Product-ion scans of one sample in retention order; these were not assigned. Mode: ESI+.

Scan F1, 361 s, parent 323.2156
115.111=651, 147.102=558, 151.100=674
153.089=744, 165.025=1000, 181.085=861
181.122=721, 184.145=651, 215.021=535
229.221=790, 230.224=604, 234.196=697
245.109=558, 249.056=604, 265.174=581
302.198=744, 304.272=721, 305.151=558
305.207=581, 305.259=628, 320.703=744
321.162=674

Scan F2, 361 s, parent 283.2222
83.090=216, 96.086=144, 97.102=196
136.074=144, 139.150=150, 149.129=170
151.144=157, 155.111=242, 165.130=170
169.120=183, 210.190=137, 225.178=150
225.217=190, 229.200=157, 246.229=137
249.198=190, 250.110=222, 265.213=170
265.240=150, 266.229=137, 267.195=203
283.224=1000

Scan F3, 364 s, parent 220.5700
105.033=1000, 105.055=176, 106.014=51
106.037=114, 121.097=119, 160.991=193
161.984=74, 163.073=148, 175.110=74
179.003=295, 184.004=114, 189.998=159
191.177=205, 192.184=176, 197.015=153
201.185=125, 209.063=335, 215.022=534
215.056=176, 216.021=307, 217.029=131
218.066=102

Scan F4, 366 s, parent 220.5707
104.955=189, 105.034=541, 132.983=250
160.991=304, 163.053=68, 163.077=230
164.981=135, 167.023=243, 179.005=270
182.990=128, 183.990=162, 197.012=1000
201.182=176, 202.021=169, 209.064=358
214.942=243, 214.980=162, 215.023=791
215.898=88, 216.027=81, 218.065=203

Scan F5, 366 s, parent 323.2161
83.010=56, 105.032=111, 115.113=78
139.148=108, 149.009=108, 169.192=82
171.112=69, 176.145=59, 185.132=82
197.185=75, 204.964=72, 233.197=121
239.174=91, 251.219=65, 286.358=101
301.172=88, 305.206=95, 305.268=65
321.170=95, 321.242=216, 323.218=1000

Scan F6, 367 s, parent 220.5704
84.958=87, 105.033=1000, 106.037=173
137.070=133, 160.991=353, 162.098=160
163.074=193, 179.000=133, 179.099=347
180.001=207, 182.976=147, 197.011=827
198.014=167, 199.016=180, 200.056=220
202.022=160, 202.192=173, 211.057=213
215.022=687, 216.028=147, 218.048=207
218.074=373

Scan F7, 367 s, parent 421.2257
101.102=36, 139.047=43, 141.090=49
146.948=36, 146.983=88, 153.010=38
203.045=61, 209.157=38, 221.053=127
229.128=49, 258.091=36, 267.087=46
285.089=38, 295.235=40, 321.144=119
322.145=40, 341.264=853, 342.269=290
365.068=42, 375.248=43, 387.275=43
421.230=1000

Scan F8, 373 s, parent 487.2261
89.063=29, 131.086=33, 133.087=31
154.081=30, 173.011=30, 209.088=38
231.098=31, 261.232=63, 277.146=29
279.122=29, 319.222=42, 320.229=36
321.210=31, 324.176=46, 367.280=50
368.287=38, 379.213=38, 407.272=41
453.349=57, 454.350=32, 485.304=30
487.231=1000

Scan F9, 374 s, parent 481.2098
107.085=167, 109.096=176, 115.072=194
119.089=158, 165.053=180, 173.129=153
241.147=158, 243.161=351, 257.136=185
261.172=333, 291.235=158, 331.222=266
341.285=153, 349.223=279, 357.239=153
401.258=243, 419.265=162, 433.718=158
479.305=162, 479.341=266, 479.378=158
481.216=1000

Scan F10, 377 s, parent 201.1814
89.061=307, 95.082=197, 101.062=241
103.073=226, 104.080=226, 109.102=212
159.136=168, 159.943=204, 163.146=299
178.980=190, 189.104=234, 197.018=168
198.129=95, 201.182=1000

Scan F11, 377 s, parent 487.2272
89.057=58, 99.120=47, 125.103=44
131.002=45, 133.085=107, 159.121=57
177.095=64, 229.065=47, 233.146=45
239.149=104, 239.181=51, 257.252=72
340.185=48, 363.229=58, 407.337=736
408.340=251, 409.344=50, 422.286=58
454.359=47, 469.351=47, 485.330=60
487.231=1000

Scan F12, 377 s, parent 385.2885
95.083=37, 110.065=46, 115.079=54
139.007=45, 188.147=36, 194.124=45
226.172=42, 243.056=36, 247.121=37
271.139=39, 277.040=52, 295.095=36
307.271=36, 310.154=55, 339.690=48
342.238=40, 351.174=46, 363.681=48
369.168=67, 383.202=266, 383.277=40
385.293=1000

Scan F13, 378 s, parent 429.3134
111.077=10, 123.119=10, 151.110=11
163.070=12, 165.122=14, 231.939=14
233.155=9, 265.161=11, 285.248=10
292.201=11, 308.088=13, 318.067=10
320.312=10, 327.217=12, 328.179=10
337.308=10, 395.272=10, 413.249=14
427.272=11, 427.310=18, 427.394=10
429.318=1000

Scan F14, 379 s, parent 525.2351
85.099=108, 107.083=154, 135.107=101
189.039=98, 218.143=101, 227.198=124
228.180=131, 243.168=173, 261.171=157
279.182=163, 313.198=134, 399.170=118
413.257=121, 419.267=242, 445.282=343
446.286=147, 504.281=114, 507.771=144
522.301=137, 523.316=186, 523.373=147
525.239=1000

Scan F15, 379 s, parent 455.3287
121.101=77, 133.073=38, 161.091=46
179.118=46, 204.048=48, 204.122=43
205.156=40, 232.043=58, 251.053=49
253.140=40, 261.110=51, 271.247=51
277.219=40, 283.203=52, 287.185=51
327.159=46, 354.162=63, 412.165=49
419.332=49, 435.150=44, 440.442=40
455.335=1000

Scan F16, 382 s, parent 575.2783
134.093=40, 145.088=34, 165.099=32
177.109=104, 221.077=33, 237.061=41
247.062=35, 319.223=41, 391.949=37
418.700=33, 455.337=76, 463.261=36
495.329=36, 495.393=113, 496.389=46
541.642=39, 555.007=37, 572.412=46
573.247=46, 573.337=68, 573.397=70
575.284=1000

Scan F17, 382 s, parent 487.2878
99.080=233, 127.151=207, 133.087=213
135.103=207, 151.046=220, 177.108=220
178.115=207, 213.107=213, 227.204=280
234.080=213, 237.171=253, 240.149=220
250.035=227, 333.169=300, 367.264=213
372.276=233, 407.340=1000, 408.334=466
470.303=227, 472.259=260, 485.294=260
485.347=533

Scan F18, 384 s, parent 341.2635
105.033=62, 125.096=113, 130.997=88
131.066=64, 149.131=70, 155.104=67
163.077=77, 173.115=103, 190.168=75
217.147=72, 233.079=62, 240.236=111
241.184=72, 260.114=88, 261.220=90
281.202=82, 305.249=75, 311.221=85
311.685=80, 315.149=72, 339.156=77
341.267=1000

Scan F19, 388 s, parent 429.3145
119.098=191, 127.113=220, 147.100=227
163.030=213, 189.060=191, 218.099=191
245.153=199, 284.857=199, 298.271=199
303.144=213, 322.203=248, 324.326=1000
325.324=397, 326.332=206, 331.220=255
339.176=206, 380.239=220, 380.746=255
401.225=213, 411.169=276, 427.272=326
427.396=291

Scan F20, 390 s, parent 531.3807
89.059=20, 103.077=37, 107.023=24
123.114=20, 133.087=35, 134.092=18
161.118=22, 177.110=23, 227.281=20
253.196=18, 254.148=27, 272.139=22
414.293=21, 415.272=21, 435.240=22
451.361=24, 463.205=23, 463.277=26
469.378=34, 524.696=19, 529.354=59
531.386=1000

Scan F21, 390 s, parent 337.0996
87.083=142, 155.069=177, 173.095=136
179.083=130, 209.102=130, 213.081=130
256.082=130, 267.090=166, 271.079=89
281.031=225, 287.069=148, 291.112=83
291.192=142, 303.168=136, 311.231=136
316.151=142, 319.282=107, 324.678=118
327.194=148, 335.178=148, 335.218=160
337.104=1000

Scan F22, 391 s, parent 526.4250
113.134=123, 117.093=234, 177.109=254
181.087=127, 225.120=127, 227.138=139
227.204=516, 228.149=127, 233.064=242
235.154=123, 246.140=143, 273.244=143
281.165=119, 388.216=123, 400.192=147
418.736=182, 439.372=123, 485.330=119
509.406=504, 511.422=131, 524.286=159
526.428=1000

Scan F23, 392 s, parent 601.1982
117.089=183, 149.031=246, 183.095=251
259.170=183, 296.677=177, 381.102=303
393.144=189, 403.178=183, 462.781=189
473.189=166, 475.307=234, 485.291=303
519.379=171, 531.399=183, 543.195=166
543.269=177, 553.421=166, 559.378=223
565.181=166, 599.320=411, 599.415=217
601.201=1000

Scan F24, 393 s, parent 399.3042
85.099=39, 133.086=44, 134.088=37
151.095=50, 205.093=39, 218.101=80
239.131=39, 259.243=46, 264.237=59
281.068=62, 286.169=41, 287.194=66
289.111=48, 289.176=46, 296.297=50
319.304=53, 320.294=44, 337.212=52
339.212=44, 339.259=39, 377.237=105
399.308=1000

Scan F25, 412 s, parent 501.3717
97.103=42, 133.084=52, 184.959=54
195.102=55, 235.093=61, 242.125=71
247.061=50, 247.939=42, 255.227=48
261.178=52, 268.254=67, 277.100=50
280.171=46, 288.130=44, 303.120=57
309.845=52, 316.162=69, 385.236=46
482.409=50, 487.294=65, 499.325=54
501.375=1000

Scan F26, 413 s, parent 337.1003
163.109=527, 167.042=418, 172.972=546
185.011=546, 187.042=382, 189.011=546
206.127=709, 217.040=527, 235.124=346
239.055=618, 243.052=454, 257.103=491
297.169=1000, 303.266=346, 310.919=346
313.145=364, 315.143=364, 316.152=436
318.273=491, 324.040=346, 330.228=346
335.204=491

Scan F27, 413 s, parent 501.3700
133.085=53, 145.126=42, 159.033=53
187.149=47, 201.160=47, 211.138=47
241.215=43, 255.238=67, 287.860=45
311.235=42, 319.265=43, 364.167=43
392.785=53, 439.080=60, 465.360=43
483.219=47, 483.385=50, 485.349=55
498.355=80, 499.314=82, 499.739=50
501.377=1000

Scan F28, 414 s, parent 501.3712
107.083=56, 133.080=41, 137.093=41
160.987=36, 173.979=42, 191.145=36
201.095=45, 207.057=48, 226.178=44
233.042=41, 251.077=50, 255.231=70
256.232=94, 258.136=42, 262.109=42
291.075=44, 293.186=39, 400.045=44
449.241=37, 453.799=44, 499.375=56
501.376=1000

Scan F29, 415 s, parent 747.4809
89.059=146, 117.094=143, 133.089=106
147.102=106, 187.146=125, 221.130=146
254.215=146, 255.230=886, 256.241=176
283.260=121, 400.256=114, 405.180=114
419.236=114, 427.235=157, 437.255=114
512.318=125, 532.320=125, 552.289=114
624.746=132, 722.333=110, 745.461=161
747.484=1000

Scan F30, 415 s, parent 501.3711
133.082=44, 177.102=46, 177.121=53
193.121=52, 195.069=44, 218.113=46
255.233=92, 261.129=47, 266.990=52
271.135=42, 289.176=63, 293.206=42
297.203=56, 333.191=47, 353.211=44
353.241=52, 378.217=52, 421.234=46
480.299=46, 484.765=50, 499.372=112
501.376=1000

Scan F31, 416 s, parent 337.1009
95.085=241, 99.138=241, 130.064=310
155.179=181, 188.967=276, 196.867=216
208.004=207, 217.032=216, 239.178=276
291.198=198, 297.189=155, 308.861=181
313.138=181, 315.140=336, 318.877=172
320.896=172, 326.738=233, 327.191=155
335.219=241, 335.252=121, 335.295=241
337.103=1000

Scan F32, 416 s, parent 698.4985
103.077=278, 133.091=322, 177.108=261
184.892=235, 191.158=304, 213.061=313
245.140=244, 253.215=1000, 254.225=261
255.188=261, 255.232=278, 263.161=252
281.186=261, 309.274=244, 330.735=287
355.283=365, 359.213=252, 479.265=261
555.499=287, 638.308=278, 694.946=443
695.444=313

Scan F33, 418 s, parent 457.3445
147.109=48, 216.006=50, 249.141=45
267.162=47, 277.215=45, 288.847=48
289.155=45, 303.175=47, 316.197=60
337.124=48, 376.197=56, 383.334=60
384.341=47, 397.202=52, 411.307=45
415.271=60, 427.378=63, 439.211=78
439.848=58, 451.233=63, 455.820=84
457.349=1000

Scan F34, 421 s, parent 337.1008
151.105=108, 162.010=151, 165.071=103
177.132=146, 185.005=184, 186.134=135
206.021=97, 218.081=86, 242.131=81
252.146=114, 257.237=119, 279.189=81
294.196=81, 313.903=103, 317.168=135
317.317=97, 318.109=168, 318.955=146
321.153=76, 321.199=103, 337.102=1000

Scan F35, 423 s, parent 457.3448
111.081=114, 157.987=60, 163.150=83
174.987=66, 212.157=68, 233.130=74
255.197=63, 264.836=71, 265.105=88
301.202=80, 377.272=68, 383.279=108
411.194=91, 421.180=63, 422.260=74
433.141=63, 434.161=103, 439.211=142
440.771=88, 455.344=111, 455.767=91
457.349=1000

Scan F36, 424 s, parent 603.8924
81.075=81, 103.088=81, 151.088=96
187.072=81, 213.107=98, 247.055=81
255.073=143, 255.233=1000, 256.193=87
256.234=166, 256.267=98, 257.234=81
283.162=81, 293.247=93, 333.234=90
418.316=93, 441.328=84, 492.274=93
495.265=98, 601.412=115, 601.918=84
603.895=455

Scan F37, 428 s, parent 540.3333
118.100=204, 147.100=420, 177.109=284
191.125=179, 203.141=204, 255.231=1000
256.212=235, 256.234=407, 257.235=198
261.190=179, 265.138=284, 269.244=352
287.272=198, 319.185=198, 334.205=235
345.294=179, 383.135=179, 458.387=185
537.418=179, 538.364=185, 538.831=241
540.334=920

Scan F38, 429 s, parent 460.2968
103.080=183, 125.131=177, 133.086=384
152.073=232, 163.134=159, 197.095=201
219.208=396, 239.143=189, 248.098=244
251.081=152, 255.203=195, 269.314=219
286.287=256, 298.164=171, 309.228=159
421.196=159, 424.308=177, 450.330=177
457.349=348, 458.272=183, 458.356=628
460.302=1000

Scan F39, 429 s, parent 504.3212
95.077=127, 103.075=144, 112.118=123
133.085=110, 135.095=114, 206.998=123
235.153=102, 255.230=1000, 256.184=119
256.236=242, 269.236=123, 293.202=110
319.161=131, 405.243=114, 423.173=106
427.263=102, 465.221=110, 485.176=106
501.376=390, 502.372=250, 502.453=110
502.729=123

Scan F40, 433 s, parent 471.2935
102.134=160, 131.075=188, 133.112=201
159.118=229, 195.121=299, 209.010=188
211.210=153, 212.204=194, 255.234=764
256.235=160, 281.292=188, 299.193=188
313.279=194, 348.261=160, 365.243=167
391.282=160, 391.341=1000, 393.357=181
432.780=181, 464.925=229, 469.169=174
469.307=174

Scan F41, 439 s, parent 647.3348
213.072=42, 221.138=46, 243.102=39
243.138=44, 269.249=67, 270.274=40
279.162=52, 287.144=39, 327.145=42
337.115=53, 347.252=47, 349.277=40
365.137=49, 523.348=47, 527.396=92
528.406=46, 529.393=39, 567.436=60
627.762=46, 643.894=49, 644.920=46
647.342=1000

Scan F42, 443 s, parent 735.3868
97.066=35, 135.086=37, 173.098=48
190.907=44, 239.088=41, 251.248=47
369.277=44, 401.153=44, 419.221=35
429.282=40, 466.184=40, 473.033=44
566.329=43, 573.430=35, 615.446=119
616.450=96, 617.447=37, 631.443=61
632.384=51, 698.947=48, 731.470=41
735.391=1000

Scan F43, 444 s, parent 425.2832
89.072=108, 151.100=98, 157.114=125
213.011=88, 213.043=47, 327.303=47
329.161=71, 347.324=78, 348.284=78
348.313=41, 351.962=54, 387.263=61
395.786=122, 402.726=64, 403.238=61
407.307=71, 423.304=54, 425.286=1000

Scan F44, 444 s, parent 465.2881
89.061=181, 101.056=188, 127.111=261
159.098=181, 176.902=181, 177.117=174
177.159=210, 185.075=210, 219.206=152
225.035=188, 226.975=210, 237.220=203
269.259=225, 277.146=174, 281.209=145
281.248=515, 296.029=196, 369.300=188
447.322=181, 462.785=210, 463.314=232
465.288=1000

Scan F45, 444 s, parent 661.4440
89.061=208, 103.066=315, 163.122=254
250.041=208, 255.225=192, 295.270=231
296.259=300, 307.267=208, 353.297=261
388.161=238, 400.762=200, 501.342=223
540.317=200, 567.448=215, 569.327=185
605.851=208, 617.737=254, 642.440=192
659.310=208, 659.417=261, 659.911=192
661.449=1000

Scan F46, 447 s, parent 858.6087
207.143=246, 213.171=188, 219.213=287
281.247=680, 282.231=254, 283.256=221
321.124=205, 328.741=188, 339.164=213
437.362=238, 597.785=238, 609.338=221
611.092=197, 693.372=213, 765.537=418
766.545=197, 774.487=246, 774.974=238
775.495=336, 791.501=287, 855.047=271
858.615=1000

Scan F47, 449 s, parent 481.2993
89.061=500, 93.071=364, 96.090=364
103.082=379, 117.091=424, 133.085=348
178.117=379, 182.992=470, 191.037=379
209.148=379, 213.214=318, 225.211=424
269.247=1000, 270.259=455, 274.031=424
283.264=439, 333.180=394, 385.353=439
403.233=409, 419.208=333, 479.324=394
481.305=864

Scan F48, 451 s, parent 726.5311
95.085=164, 133.084=120, 134.097=178
137.128=142, 147.105=147, 177.167=156
185.157=124, 199.117=147, 229.206=147
233.085=142, 263.227=142, 281.213=160
281.247=1000, 282.257=267, 283.264=391
284.271=231, 325.273=236, 369.296=156
629.433=124, 633.459=156, 634.529=124
726.533=969

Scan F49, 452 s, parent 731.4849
118.085=63, 124.089=65, 173.153=57
177.123=57, 265.170=59, 281.242=61
282.248=90, 312.208=70, 429.287=61
465.337=59, 488.767=83, 513.070=57
615.447=63, 634.446=96, 664.908=55
689.456=63, 727.528=74, 728.054=59
728.534=61, 728.582=72, 729.507=144
731.492=1000

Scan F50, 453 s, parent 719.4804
147.102=679, 149.097=585, 176.127=529
189.137=547, 221.028=660, 270.249=547
298.973=510, 477.265=736, 555.818=547
571.167=529, 635.458=547, 686.925=679
687.395=529, 687.938=585, 715.550=510
716.447=1000, 716.509=510, 716.545=510
716.939=585, 717.304=679, 717.362=679
717.455=529

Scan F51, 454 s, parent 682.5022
125.096=228, 155.173=186, 177.100=207
219.211=214, 229.119=228, 251.075=179
253.038=193, 281.244=828, 283.218=193
283.263=627, 289.169=186, 309.126=228
337.117=186, 365.201=262, 425.713=214
429.142=207, 447.301=200, 572.715=193
603.055=303, 665.468=200, 680.283=221
682.506=1000

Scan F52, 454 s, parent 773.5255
125.098=397, 155.104=508, 250.255=397
260.119=540, 261.045=429, 267.879=429
298.274=524, 309.275=1000, 310.285=365
388.812=397, 436.234=413, 547.441=413
622.214=444, 639.450=508, 677.051=365
677.483=778, 678.409=365, 690.947=381
705.470=524, 757.426=429, 770.563=397
771.516=397

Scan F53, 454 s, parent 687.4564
125.129=89, 133.085=105, 175.095=73
177.111=78, 195.110=81, 213.246=70
223.136=73, 257.135=89, 283.264=130
284.212=86, 301.043=86, 323.154=73
331.173=73, 377.230=78, 402.035=73
589.431=135, 604.322=89, 669.520=189
670.388=89, 685.355=81, 685.475=76
687.464=1000

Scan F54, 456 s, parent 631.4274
103.075=242, 108.089=157, 117.090=140
147.106=106, 162.987=102, 247.171=110
280.185=119, 283.263=1000, 283.308=110
284.236=97, 284.267=97, 284.296=119
359.164=102, 421.263=106, 431.775=114
459.361=110, 575.398=102, 598.872=153
628.372=153, 628.910=123, 629.749=102
631.433=225

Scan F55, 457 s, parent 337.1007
109.098=52, 140.989=98, 157.844=56
183.030=95, 191.900=62, 331.213=72
333.245=46, 335.266=85, 337.105=1000

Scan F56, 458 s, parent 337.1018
197.986=69, 208.984=169, 257.253=127
278.184=106, 290.026=138, 297.195=101
324.717=106, 335.174=111, 335.251=111
337.103=1000

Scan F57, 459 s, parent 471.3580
184.891=47, 207.085=63, 213.011=91
215.132=57, 251.046=79, 251.235=60
261.109=60, 265.144=54, 284.816=47
295.262=82, 301.329=82, 372.214=85
391.342=142, 426.329=47, 427.769=60
453.361=60, 469.393=69, 471.364=1000

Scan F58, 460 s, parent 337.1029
173.879=79, 294.797=75, 295.156=105
335.124=88, 335.222=105, 337.106=1000

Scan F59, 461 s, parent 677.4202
103.078=418, 111.116=448, 147.100=373
297.082=418, 309.280=597, 310.291=761
333.183=358, 337.093=537, 358.217=388
377.218=537, 393.215=358, 401.220=492
467.294=448, 483.297=373, 536.296=478
556.329=388, 641.417=955, 643.414=463
662.901=508, 674.928=388, 674.965=985
675.451=1000

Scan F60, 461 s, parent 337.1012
151.869=172, 297.855=188, 307.842=141
319.196=180, 321.328=117, 335.189=117
337.104=1000

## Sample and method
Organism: Homo sapiens
Acquired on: maXis
Clinical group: healthy
Material: skin swab, chest
Time: Week 4
Method: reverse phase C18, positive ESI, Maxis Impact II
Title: Lululemon clothes study
